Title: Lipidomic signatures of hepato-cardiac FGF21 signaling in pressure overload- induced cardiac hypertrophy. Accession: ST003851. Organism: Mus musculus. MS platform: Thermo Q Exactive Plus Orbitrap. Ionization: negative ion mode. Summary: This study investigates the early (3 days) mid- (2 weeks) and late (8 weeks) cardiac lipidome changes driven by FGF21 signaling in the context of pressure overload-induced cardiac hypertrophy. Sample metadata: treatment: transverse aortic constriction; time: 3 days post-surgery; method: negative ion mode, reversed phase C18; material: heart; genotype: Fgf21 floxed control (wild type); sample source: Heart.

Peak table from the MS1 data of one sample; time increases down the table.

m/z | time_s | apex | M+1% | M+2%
804.552 | 503 | 1.1e5 | - | -
332.827 | 504 | 1.4e5 | - | -
752.525 | 504 | 1.2e5 | 58 | -
417.017 | 504 | 8.0e4 | - | -
216.845 | 504 | 7.7e4 | - | -
814.553 | 504 | 6.9e4 | - | -
397.011 | 504 | 5.9e4 | - | -
212.910 | 505 | 2.8e5 | - | -
837.550 | 505 | 2.0e5 | 34 | -
913.454 | 505 | 1.9e5 | 61 | -
359.846 | 505 | 9.7e4 | - | -
401.881 | 505 | 6.5e4 | - | -
751.539 | 505 | 7.7e4 | - | -
230.987 | 505 | 6.8e4 | - | -
202.856 | 506 | 1.6e5 | - | -
314.861 | 506 | 9.3e4 | - | -
268.986 | 506 | 7.2e4 | - | -
229.861 | 506 | 7.0e4 | - | -
789.575 | 506 | 6.4e4 | - | -
813.550 | 506 | 2.3e5 | - | -
199.850 | 506 | 1.7e5 | - | -
413.006 | 506 | 8.6e4 | - | -
243.953 | 506 | 6.5e4 | - | -
243.913 | 506 | 6.3e4 | - | -
259.901 | 507 | 2.0e5 | - | -
826.562 | 507 | 1.2e5 | - | -
912.455 | 507 | 6.9e4 | - | -
389.006 | 507 | 6.4e4 | - | -
767.546 | 508 | 1.6e5 | 30 | -
300.992 | 508 | 8.5e4 | - | -
271.001 | 509 | 6.0e4 | - | -
216.992 | 509 | 6.5e4 | - | -
557.025 | 509 | 6.4e4 | - | -
433.048 | 509 | 5.8e4 | - | -
1207.770 | 510 | 1.7e5 | 55 | -
367.020 | 510 | 6.8e4 | - | -
305.003 | 510 | 6.0e4 | - | -
965.507 | 510 | 5.9e4 | - | -
356.908 | 511 | 6.4e4 | - | -
283.001 | 511 | 1.1e5 | - | -
